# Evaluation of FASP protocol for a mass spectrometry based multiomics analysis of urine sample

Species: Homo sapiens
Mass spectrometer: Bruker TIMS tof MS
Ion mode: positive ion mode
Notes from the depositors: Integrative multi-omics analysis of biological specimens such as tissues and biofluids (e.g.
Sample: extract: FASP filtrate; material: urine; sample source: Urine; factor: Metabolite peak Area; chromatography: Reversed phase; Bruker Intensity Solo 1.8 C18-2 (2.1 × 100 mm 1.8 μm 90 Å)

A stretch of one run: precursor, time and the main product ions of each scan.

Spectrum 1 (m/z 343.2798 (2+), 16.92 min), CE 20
1. (43.053 14)
2. (53.038 6)
3. (55.054 32)
4. (57.069 13)
5. (60.079 20)
6. (86.094 33)
7. (124.999 32)
8. (166.065 9)
9. (184.070 89)
10. (186.332 3)
11. (188.014 6)
12. (238.922 11)
13. (256.264 11)
14. (264.265 100)
15. (265.267 14)
16. (345.235 6)
17. (345.349 10)
18. (389.195 6)

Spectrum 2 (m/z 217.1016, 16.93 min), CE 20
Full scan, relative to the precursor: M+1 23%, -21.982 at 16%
1. (82.035 12)
2. (115.851 26)
3. (121.076 12)
4. (217.103 100)

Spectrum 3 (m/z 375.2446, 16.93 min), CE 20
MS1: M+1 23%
1. (83.021 1)
2. (112.024 1)
3. (150.110 4)
4. (187.920 1)
5. (209.756 1)
6. (220.201 1)
7. (257.185 1)
8. (293.075 2)
9. (295.737 1)
10. (296.118 2)
11. (309.199 4)
12. (331.786 1)
13. (349.838 1)
14. (360.973 3)
15. (373.441 1)
16. (375.245 100)

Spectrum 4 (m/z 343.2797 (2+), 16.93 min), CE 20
1. (41.038 19)
2. (43.057 10)
3. (57.070 15)
4. (58.065 11)
5. (58.072 4)
6. (60.080 12)
7. (81.067 16)
8. (98.982 30)
9. (124.997 41)
10. (184.070 100)
11. (185.069 11)
12. (216.916 7)
13. (256.261 5)
14. (264.265 75)
15. (265.270 9)
16. (283.270 11)
17. (345.201 12)

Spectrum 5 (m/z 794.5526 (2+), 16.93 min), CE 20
1. (55.054 9)
2. (57.031 10)
3. (146.979 23)
4. (184.071 100)
5. (542.483 18)
6. (725.550 22)
7. (726.544 13)
8. (782.553 22)
9. (784.567 11)
10. (792.580 11)
11. (794.557 33)
12. (796.557 11)
13. (797.517 9)
14. (804.538 15)
15. (806.548 10)
16. (807.554 10)
17. (808.574 18)
18. (809.579 12)

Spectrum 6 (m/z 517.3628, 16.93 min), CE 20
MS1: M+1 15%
1. (150.043 4)
2. (178.883 4)
3. (222.176 4)
4. (231.067 4)
5. (271.108 4)
6. (288.777 4)
7. (317.200 4)
8. (372.088 4)
9. (419.959 4)
10. (435.476 4)
11. (497.945 4)
12. (502.673 4)
13. (517.361 100)

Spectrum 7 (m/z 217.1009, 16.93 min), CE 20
1. (41.994 18)
2. (42.033 100)
3. (132.886 18)
4. (165.962 18)

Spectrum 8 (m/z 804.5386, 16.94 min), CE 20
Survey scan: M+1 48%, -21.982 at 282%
1. (146.980 61)
2. (184.071 77)
3. (289.253 9)
4. (599.492 12)
5. (601.511 13)
6. (621.476 53)
7. (622.486 20)
8. (623.493 30)
9. (624.494 17)
10. (624.559 11)
11. (625.507 16)
12. (745.464 16)
13. (746.472 9)
14. (747.480 8)
15. (780.535 10)
16. (782.553 12)
17. (802.673 14)
18. (804.537 100)

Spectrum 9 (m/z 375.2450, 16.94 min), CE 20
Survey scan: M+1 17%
1. (151.959 1)
2. (160.162 1)
3. (165.169 1)
4. (244.120 1)
5. (253.250 1)
6. (288.783 1)
7. (288.858 1)
8. (300.774 2)
9. (317.225 3)
10. (317.828 1)
11. (344.231 4)
12. (373.247 1)
13. (375.244 100)

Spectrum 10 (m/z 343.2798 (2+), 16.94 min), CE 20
1. (41.040 20)
2. (45.032 10)
3. (55.053 47)
4. (58.067 11)
5. (60.079 11)
6. (60.110 7)
7. (67.052 21)
8. (124.998 13)
9. (184.071 100)
10. (184.087 20)
11. (236.236 13)
12. (264.266 82)
13. (265.265 19)
14. (345.145 15)
15. (345.241 11)

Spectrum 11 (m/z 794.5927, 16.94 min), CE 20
1. (146.979 18)
2. (184.070 100)
3. (502.494 11)
4. (542.484 29)
5. (591.140 10)
6. (597.471 13)
7. (611.490 12)
8. (625.505 12)
9. (649.515 11)
10. (666.471 15)
11. (725.515 9)
12. (725.549 18)
13. (780.542 18)
14. (782.561 12)
15. (783.556 16)
16. (784.559 9)
17. (792.579 18)
18. (794.595 21)

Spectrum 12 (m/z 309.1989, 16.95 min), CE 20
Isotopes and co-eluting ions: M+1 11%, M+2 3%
1. (45.032 89)
2. (126.087 100)
3. (160.863 20)
4. (188.822 20)
5. (194.190 73)
6. (245.157 20)
7. (245.807 20)
8. (254.959 20)
9. (260.972 20)
10. (279.269 20)

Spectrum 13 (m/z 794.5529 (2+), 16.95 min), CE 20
1. (146.980 29)
2. (184.070 100)
3. (185.071 13)
4. (542.482 25)
5. (575.491 9)
6. (611.489 9)
7. (625.503 11)
8. (726.548 14)
9. (727.551 8)
10. (753.574 9)
11. (782.551 20)
12. (783.556 13)
13. (784.567 9)
14. (794.554 17)
15. (796.516 10)
16. (796.578 8)
17. (796.609 16)
18. (806.548 12)

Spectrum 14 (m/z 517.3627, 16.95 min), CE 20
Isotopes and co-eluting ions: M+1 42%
1. (125.889 3)
2. (130.030 7)
3. (130.086 10)
4. (186.802 4)
5. (270.974 8)
6. (331.715 3)
7. (350.009 3)
8. (359.198 6)
9. (395.130 3)
10. (441.235 3)
11. (463.148 3)
12. (517.364 100)

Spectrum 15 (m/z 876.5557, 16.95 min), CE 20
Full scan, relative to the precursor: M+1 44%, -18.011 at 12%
1. (146.979 100)
2. (171.115 35)
3. (345.276 25)
4. (369.296 24)
5. (574.475 24)
6. (623.490 27)
7. (624.485 35)
8. (625.510 33)
9. (626.517 34)
10. (626.572 48)
11. (748.541 26)
12. (751.573 29)
13. (806.551 36)
14. (808.575 50)
15. (809.638 25)
16. (862.540 25)
17. (874.541 33)
18. (876.553 31)

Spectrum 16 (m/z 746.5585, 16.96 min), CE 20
1. (57.033 4)
2. (125.003 5)
3. (146.980 5)
4. (167.067 4)
5. (184.071 100)
6. (185.073 10)
7. (339.225 4)
8. (368.163 4)
9. (459.280 5)
10. (463.213 6)
11. (464.309 5)
12. (464.380 3)
13. (550.541 4)
14. (604.532 5)
15. (709.566 4)
16. (744.535 6)
17. (744.576 15)
18. (746.557 17)

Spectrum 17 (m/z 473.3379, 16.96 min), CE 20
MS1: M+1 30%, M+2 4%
1. (82.886 3)
2. (135.000 11)
3. (145.963 3)
4. (150.988 3)
5. (158.028 13)
6. (191.246 3)
7. (224.266 3)
8. (270.973 10)
9. (276.199 3)
10. (280.210 3)
11. (282.165 3)
12. (344.357 3)
13. (399.073 9)
14. (414.859 3)
15. (426.464 3)
16. (440.720 3)
17. (471.337 12)
18. (473.338 100)

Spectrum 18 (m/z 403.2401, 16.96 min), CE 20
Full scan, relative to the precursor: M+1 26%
1. (44.057 15)
2. (60.011 3)
3. (123.040 14)
4. (131.163 3)
5. (137.019 8)
6. (164.797 3)
7. (184.072 26)
8. (187.098 3)
9. (205.081 16)
10. (230.065 3)
11. (266.157 3)
12. (280.123 3)
13. (301.020 3)
14. (303.212 5)
15. (314.750 3)
16. (322.259 3)
17. (324.155 5)
18. (403.239 100)

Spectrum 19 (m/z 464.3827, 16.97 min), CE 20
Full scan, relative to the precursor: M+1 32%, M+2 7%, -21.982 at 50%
1. (46.899 1)
2. (47.982 1)
3. (62.982 4)
4. (67.064 1)
5. (72.987 1)
6. (81.924 1)
7. (101.123 1)
8. (134.070 1)
9. (249.939 1)
10. (294.310 1)
11. (313.224 4)
12. (337.164 3)
13. (351.874 1)
14. (357.063 4)
15. (367.096 2)
16. (371.258 5)
17. (429.085 3)
18. (464.382 100)

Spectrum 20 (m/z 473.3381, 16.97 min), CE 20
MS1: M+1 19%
1. (42.035 2)
2. (123.115 13)
3. (184.070 10)
4. (207.080 2)
5. (210.211 2)
6. (251.099 2)
7. (297.366 2)
8. (334.747 2)
9. (347.350 2)
10. (354.202 2)
11. (357.218 19)
12. (359.123 6)
13. (413.261 9)
14. (417.302 2)
15. (444.380 8)
16. (462.536 2)
17. (473.337 100)

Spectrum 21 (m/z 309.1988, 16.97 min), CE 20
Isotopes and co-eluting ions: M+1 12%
1. (45.000 60)
2. (54.939 13)
3. (99.863 13)
4. (107.007 13)
5. (110.932 13)
6. (210.104 55)
7. (220.904 13)
8. (223.002 13)
9. (245.157 13)
10. (282.826 13)
11. (309.201 100)

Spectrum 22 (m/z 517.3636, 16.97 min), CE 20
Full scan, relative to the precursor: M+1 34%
1. (63.930 3)
2. (105.070 10)
3. (111.871 3)
4. (229.755 3)
5. (229.908 3)
6. (241.235 3)
7. (325.126 3)
8. (342.225 3)
9. (348.722 3)
10. (360.818 3)
11. (402.459 3)
12. (432.856 3)
13. (464.306 20)
14. (517.365 100)

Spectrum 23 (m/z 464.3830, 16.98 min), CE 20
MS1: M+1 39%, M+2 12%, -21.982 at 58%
1. (45.032 4)
2. (124.993 6)
3. (158.855 1)
4. (181.024 3)
5. (184.073 3)
6. (194.251 1)
7. (217.988 2)
8. (225.039 3)
9. (265.063 1)
10. (280.104 1)
11. (281.042 2)
12. (356.074 1)
13. (373.463 1)
14. (383.199 1)
15. (420.735 1)
16. (442.854 1)
17. (447.048 2)
18. (464.382 100)

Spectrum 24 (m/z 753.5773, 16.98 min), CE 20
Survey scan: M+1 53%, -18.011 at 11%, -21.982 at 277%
1. (146.981 53)
2. (184.070 100)
3. (185.072 16)
4. (204.180 19)
5. (265.247 14)
6. (289.245 13)
7. (543.482 14)
8. (570.515 63)
9. (571.518 41)
10. (613.489 14)
11. (666.476 41)
12. (695.446 15)
13. (695.507 14)
14. (725.548 22)
15. (726.549 23)
16. (738.189 21)
17. (751.558 18)
18. (753.570 58)

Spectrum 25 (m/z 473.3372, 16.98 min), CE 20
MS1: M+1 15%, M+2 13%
1. (45.993 2)
2. (74.004 2)
3. (108.951 2)
4. (130.048 9)
5. (139.025 2)
6. (159.971 2)
7. (199.868 2)
8. (242.893 2)
9. (252.111 2)
10. (267.112 2)
11. (339.150 9)
12. (342.737 2)
13. (434.919 2)
14. (457.144 2)
15. (473.339 100)

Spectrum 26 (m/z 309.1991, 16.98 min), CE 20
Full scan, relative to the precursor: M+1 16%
1. (41.037 100)
2. (83.986 15)
3. (86.982 15)
4. (114.954 15)
5. (210.075 48)
6. (268.861 15)
7. (309.199 35)

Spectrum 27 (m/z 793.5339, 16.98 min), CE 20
1. (55.054 12)
2. (110.102 10)
3. (135.120 9)
4. (146.979 30)
5. (184.070 100)
6. (542.484 17)
7. (570.513 9)
8. (589.515 11)
9. (606.546 15)
10. (611.484 10)
11. (725.547 40)
12. (726.551 23)
13. (735.479 11)
14. (780.543 17)
15. (781.543 12)
16. (782.522 9)
17. (782.555 23)
18. (783.564 16)

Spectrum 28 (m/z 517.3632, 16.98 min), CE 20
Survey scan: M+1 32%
1. (41.996 2)
2. (50.961 2)
3. (119.034 2)
4. (119.084 9)
5. (156.149 2)
6. (170.048 2)
7. (181.052 8)
8. (194.113 2)
9. (246.954 11)
10. (254.939 2)
11. (265.957 12)
12. (278.313 2)
13. (287.233 5)
14. (291.176 2)
15. (312.985 12)
16. (350.668 2)
17. (431.492 3)
18. (517.365 100)

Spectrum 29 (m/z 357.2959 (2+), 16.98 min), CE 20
1. (41.038 36)
2. (57.070 100)
3. (59.047 23)
4. (59.989 64)
5. (60.000 24)
6. (69.068 20)
7. (88.020 25)
8. (116.049 45)
9. (163.147 25)
10. (184.070 94)
11. (194.187 21)
12. (264.264 91)
13. (265.267 19)
14. (284.091 18)
15. (359.120 65)
16. (359.215 22)
17. (359.238 8)
18. (405.280 24)

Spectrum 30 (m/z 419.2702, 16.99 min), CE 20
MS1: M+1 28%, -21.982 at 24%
1. (55.053 7)
2. (84.016 6)
3. (163.810 1)
4. (172.044 1)
5. (178.014 1)
6. (181.936 6)
7. (193.920 1)
8. (216.939 1)
9. (233.951 1)
10. (237.907 1)
11. (239.058 4)
12. (253.733 2)
13. (297.106 1)
14. (311.288 6)
15. (330.048 1)
16. (334.163 4)
17. (362.940 1)
18. (419.270 100)

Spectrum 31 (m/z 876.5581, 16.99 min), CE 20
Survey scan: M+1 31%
1. (117.918 37)
2. (146.980 100)
3. (601.512 32)
4. (623.493 68)
5. (625.508 49)
6. (626.518 45)
7. (717.440 33)
8. (725.546 61)
9. (747.473 33)
10. (749.491 62)
11. (750.476 55)
12. (806.561 30)
13. (807.558 76)
14. (808.574 41)
15. (810.573 29)
16. (835.655 40)
17. (872.907 51)
18. (876.565 82)

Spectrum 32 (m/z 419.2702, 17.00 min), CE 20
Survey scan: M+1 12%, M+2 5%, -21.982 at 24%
1. (42.044 1)
2. (56.057 4)
3. (108.112 1)
4. (120.010 1)
5. (149.024 4)
6. (184.070 5)
7. (205.194 1)
8. (250.064 3)
9. (261.049 7)
10. (263.831 3)
11. (291.345 1)
12. (293.128 2)
13. (303.147 2)
14. (339.344 1)
15. (345.016 1)
16. (350.197 1)
17. (374.299 3)
18. (419.271 100)

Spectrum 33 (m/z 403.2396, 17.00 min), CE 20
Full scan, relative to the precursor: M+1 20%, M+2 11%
1. (61.926 4)
2. (103.953 17)
3. (165.982 18)
4. (244.154 4)
5. (285.990 4)
6. (330.145 4)
7. (353.221 4)
8. (363.018 4)
9. (403.239 100)

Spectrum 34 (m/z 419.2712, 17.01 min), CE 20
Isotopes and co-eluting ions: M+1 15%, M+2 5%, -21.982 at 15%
1. (103.026 2)
2. (130.994 2)
3. (138.143 2)
4. (142.058 6)
5. (171.058 9)
6. (188.936 6)
7. (202.023 9)
8. (280.120 2)
9. (331.863 2)
10. (383.310 3)
11. (414.786 2)
12. (419.272 100)

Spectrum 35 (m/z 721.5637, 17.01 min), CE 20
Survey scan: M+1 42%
1. (43.054 13)
2. (146.979 9)
3. (184.071 46)
4. (185.075 11)
5. (186.074 10)
6. (200.860 9)
7. (215.176 11)
8. (225.107 13)
9. (353.226 52)
10. (354.227 20)
11. (361.271 10)
12. (429.277 14)
13. (540.472 9)
14. (542.477 39)
15. (666.470 20)
16. (718.555 9)
17. (719.537 15)
18. (721.562 100)

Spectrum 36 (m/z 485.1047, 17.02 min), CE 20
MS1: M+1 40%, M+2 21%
1. (45.032 43)
2. (53.020 5)
3. (61.039 26)
4. (89.057 29)
5. (122.076 30)
6. (129.960 5)
7. (271.146 26)
8. (289.082 21)
9. (335.248 17)
10. (339.752 5)
11. (341.103 5)
12. (348.118 9)
13. (349.104 5)
14. (359.196 10)
15. (382.369 5)
16. (397.304 25)
17. (409.382 11)
18. (485.105 100)

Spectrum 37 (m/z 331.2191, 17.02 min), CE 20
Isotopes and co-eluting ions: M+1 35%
1. (57.070 85)
2. (65.061 63)
3. (91.053 78)
4. (117.843 13)
5. (222.101 13)
6. (240.267 39)
7. (246.814 13)
8. (287.289 13)
9. (299.799 13)
10. (324.345 13)
11. (331.217 100)

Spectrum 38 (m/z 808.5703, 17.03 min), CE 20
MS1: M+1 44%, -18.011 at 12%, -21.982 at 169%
1. (86.095 4)
2. (124.997 6)
3. (146.980 46)
4. (184.071 100)
5. (185.074 9)
6. (603.525 12)
7. (604.529 5)
8. (623.491 13)
9. (624.496 5)
10. (625.507 12)
11. (626.511 8)
12. (626.576 12)
13. (627.583 5)
14. (652.592 6)
15. (748.549 4)
16. (749.552 4)
17. (806.554 23)
18. (808.569 52)

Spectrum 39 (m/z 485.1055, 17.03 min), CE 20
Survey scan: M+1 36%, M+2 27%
1. (46.063 17)
2. (48.903 3)
3. (112.137 3)
4. (117.090 11)
5. (130.150 3)
6. (166.091 9)
7. (166.912 11)
8. (184.068 14)
9. (215.136 10)
10. (247.202 17)
11. (271.149 11)
12. (315.178 6)
13. (335.248 14)
14. (338.161 8)
15. (346.990 6)
16. (404.074 13)
17. (436.319 10)
18. (485.106 100)

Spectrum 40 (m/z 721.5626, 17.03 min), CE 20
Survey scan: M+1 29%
1. (54.009 16)
2. (57.069 19)
3. (58.074 24)
4. (109.103 18)
5. (184.074 39)
6. (226.956 17)
7. (257.218 17)
8. (342.207 13)
9. (353.224 100)
10. (354.225 27)
11. (354.321 16)
12. (369.347 22)
13. (542.482 23)
14. (555.790 13)
15. (578.514 19)
16. (679.388 16)
17. (719.530 28)
18. (721.564 99)

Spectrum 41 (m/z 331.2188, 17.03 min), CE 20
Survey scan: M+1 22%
1. (57.070 63)
2. (58.894 10)
3. (67.046 9)
4. (107.056 9)
5. (109.888 9)
6. (141.871 9)
7. (209.947 9)
8. (227.853 9)
9. (228.105 9)
10. (241.861 9)
11. (331.220 100)

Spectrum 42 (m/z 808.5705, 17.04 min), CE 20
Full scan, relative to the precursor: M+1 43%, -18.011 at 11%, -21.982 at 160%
1. (86.095 4)
2. (125.000 7)
3. (146.980 62)
4. (184.071 100)
5. (185.075 4)
6. (465.229 4)
7. (601.504 6)
8. (603.525 14)
9. (604.529 6)
10. (622.479 5)
11. (624.496 4)
12. (624.559 5)
13. (625.505 15)
14. (626.575 9)
15. (747.486 7)
16. (750.503 5)
17. (806.556 31)
18. (808.570 67)

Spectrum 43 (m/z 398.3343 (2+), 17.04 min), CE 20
1. (41.038 42)
2. (43.055 53)
3. (45.037 10)
4. (57.068 31)
5. (61.039 23)
6. (86.096 32)
7. (110.973 14)
8. (116.002 22)
9. (150.132 11)
10. (184.071 100)
11. (263.252 12)
12. (264.266 70)
13. (264.327 22)
14. (272.151 13)
15. (273.063 19)
16. (368.381 14)
17. (400.304 9)
18. (401.283 15)

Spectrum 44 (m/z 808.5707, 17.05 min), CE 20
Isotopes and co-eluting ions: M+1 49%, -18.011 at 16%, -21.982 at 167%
1. (86.095 8)
2. (146.979 34)
3. (184.070 100)
4. (601.510 3)
5. (603.522 9)
6. (604.533 6)
7. (623.492 12)
8. (624.564 4)
9. (625.504 14)
10. (626.507 6)
11. (626.574 10)
12. (748.552 4)
13. (749.498 5)
14. (750.499 4)
15. (806.554 41)
16. (808.571 50)

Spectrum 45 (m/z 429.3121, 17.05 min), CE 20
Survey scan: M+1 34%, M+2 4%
1. (40.959 9)
2. (42.989 2)
3. (54.969 2)
4. (90.976 6)
5. (120.862 2)
6. (156.196 2)
7. (156.837 8)
8. (158.965 2)
9. (192.036 2)
10. (204.175 8)
11. (209.251 2)
12. (226.956 3)
13. (251.817 2)
14. (286.836 10)
15. (325.305 17)
16. (347.877 2)
17. (419.784 8)
18. (429.313 100)

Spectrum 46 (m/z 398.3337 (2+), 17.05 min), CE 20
1. (43.053 58)
2. (45.031 24)
3. (57.068 51)
4. (71.085 21)
5. (82.943 15)
6. (121.065 17)
7. (122.064 19)
8. (124.997 42)
9. (133.085 17)
10. (149.093 19)
11. (156.078 16)
12. (165.089 23)
13. (184.071 100)
14. (262.247 19)
15. (264.264 36)
16. (297.276 12)
17. (340.282 17)
18. (400.310 30)

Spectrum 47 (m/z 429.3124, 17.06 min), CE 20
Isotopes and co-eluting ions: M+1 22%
1. (81.927 1)
2. (86.095 3)
3. (90.974 5)
4. (119.858 1)
5. (176.002 1)
6. (179.176 4)
7. (209.079 1)
8. (235.207 5)
9. (245.263 1)
10. (284.843 1)
11. (293.907 1)
12. (309.007 1)
13. (317.072 1)
14. (326.307 3)
15. (358.684 2)
16. (358.795 1)
17. (372.931 1)
18. (429.313 100)

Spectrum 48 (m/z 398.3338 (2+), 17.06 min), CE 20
1. (41.037 40)
2. (43.054 29)
3. (45.032 39)
4. (57.068 85)
5. (57.083 32)
6. (67.054 22)
7. (72.087 31)
8. (85.104 29)
9. (121.062 22)
10. (124.999 26)
11. (129.052 43)
12. (133.084 24)
13. (135.002 24)
14. (184.071 100)
15. (262.251 62)
16. (264.265 36)
17. (294.157 35)
18. (447.333 30)

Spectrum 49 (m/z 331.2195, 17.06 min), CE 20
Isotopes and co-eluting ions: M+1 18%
1. (54.969 10)
2. (70.907 10)
3. (126.971 10)
4. (181.123 10)
5. (205.791 10)
6. (240.264 33)
7. (240.296 53)
8. (268.233 10)
9. (331.222 100)

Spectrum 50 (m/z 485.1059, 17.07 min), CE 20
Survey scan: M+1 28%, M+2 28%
1. (78.026 3)
2. (149.094 3)
3. (172.984 3)
4. (191.875 3)
5. (199.965 7)
6. (215.164 8)
7. (250.213 12)
8. (283.755 15)
9. (284.302 3)
10. (321.695 3)
11. (338.652 3)
12. (339.173 3)
13. (387.445 3)
14. (401.252 3)
15. (414.866 3)
16. (424.389 10)
17. (483.442 20)
18. (485.107 100)

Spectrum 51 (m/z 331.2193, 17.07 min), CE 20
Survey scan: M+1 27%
1. (57.069 97)
2. (91.052 100)
3. (140.122 13)
4. (144.179 13)
5. (171.968 13)
6. (194.950 77)
7. (205.082 41)
8. (273.931 13)

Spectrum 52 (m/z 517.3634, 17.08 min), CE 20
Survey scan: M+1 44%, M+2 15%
1. (67.057 1)
2. (88.990 1)
3. (133.084 4)
4. (162.971 4)
5. (181.178 1)
6. (203.919 1)
7. (227.121 5)
8. (241.274 1)
9. (313.021 5)
10. (319.916 1)
11. (321.808 1)
12. (459.735 1)
13. (483.268 5)
14. (491.094 1)
15. (502.395 1)
16. (503.156 1)
17. (517.363 100)

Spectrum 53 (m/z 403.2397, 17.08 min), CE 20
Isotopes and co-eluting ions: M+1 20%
1. (43.017 39)
2. (75.938 6)
3. (80.049 20)
4. (96.961 6)
5. (156.024 6)
6. (184.071 64)
7. (186.078 18)
8. (235.089 23)
9. (285.708 26)
10. (285.948 6)
11. (329.226 6)
12. (387.346 22)
13. (403.242 100)

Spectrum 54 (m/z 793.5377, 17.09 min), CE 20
1. (58.037 7)
2. (124.997 12)
3. (146.980 16)
4. (158.113 9)
5. (184.071 100)
6. (514.315 8)
7. (542.482 28)
8. (606.536 9)
9. (623.496 10)
10. (624.494 9)
11. (666.473 12)
12. (725.545 19)
13. (778.595 8)
14. (780.548 15)
15. (781.545 16)
16. (782.556 14)
17. (791.564 9)
18. (793.544 14)

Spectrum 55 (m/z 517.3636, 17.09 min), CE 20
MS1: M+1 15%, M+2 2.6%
1. (71.983 2)
2. (118.867 2)
3. (167.049 2)
4. (179.826 2)
5. (205.989 2)
6. (241.177 2)
7. (333.868 2)
8. (343.184 6)
9. (357.363 2)
10. (381.299 5)
11. (390.253 2)
12. (420.371 2)
13. (446.918 2)
14. (504.709 2)
15. (517.363 100)

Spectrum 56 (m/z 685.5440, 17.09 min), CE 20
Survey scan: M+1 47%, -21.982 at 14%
1. (59.010 2)
2. (86.096 12)
3. (104.872 2)
4. (148.923 9)
5. (151.139 2)
6. (164.918 9)
7. (265.268 11)
8. (309.987 8)
9. (317.203 65)
10. (318.211 22)
11. (319.217 20)
12. (369.346 8)
13. (438.849 7)
14. (441.139 8)
15. (464.242 8)
16. (533.414 9)
17. (619.511 5)
18. (685.543 100)

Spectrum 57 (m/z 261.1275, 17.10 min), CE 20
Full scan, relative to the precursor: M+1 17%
1. (82.945 8)
2. (105.895 8)
3. (156.177 8)
4. (225.204 8)
5. (255.903 8)
6. (261.128 100)

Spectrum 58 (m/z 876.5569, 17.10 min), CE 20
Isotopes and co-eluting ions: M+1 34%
1. (146.979 100)
2. (184.070 44)
3. (526.452 30)
4. (603.524 36)
5. (623.484 31)
6. (625.505 76)
7. (626.580 33)
8. (628.587 31)
9. (668.463 37)
10. (750.549 55)
11. (806.560 35)
12. (807.560 35)
13. (808.567 58)
14. (809.541 37)
15. (809.566 79)
16. (810.577 42)
17. (860.290 33)
18. (876.552 83)

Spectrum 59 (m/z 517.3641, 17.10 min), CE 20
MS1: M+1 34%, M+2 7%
1. (54.969 4)
2. (99.000 18)
3. (285.024 4)
4. (342.676 18)
5. (354.350 4)
6. (364.391 4)
7. (368.670 4)
8. (404.160 4)
9. (484.347 4)
10. (517.364 100)

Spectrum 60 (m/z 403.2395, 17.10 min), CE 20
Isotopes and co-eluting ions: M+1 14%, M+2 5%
1. (44.996 2)
2. (55.053 9)
3. (67.013 2)
4. (69.090 2)
5. (132.016 2)
6. (145.913 2)
7. (184.067 18)
8. (234.088 8)
9. (261.785 2)
10. (262.824 2)
11. (269.247 8)
12. (275.327 2)
13. (283.259 8)
14. (284.260 10)
15. (295.091 6)
16. (298.755 2)
17. (301.920 2)
18. (403.238 100)
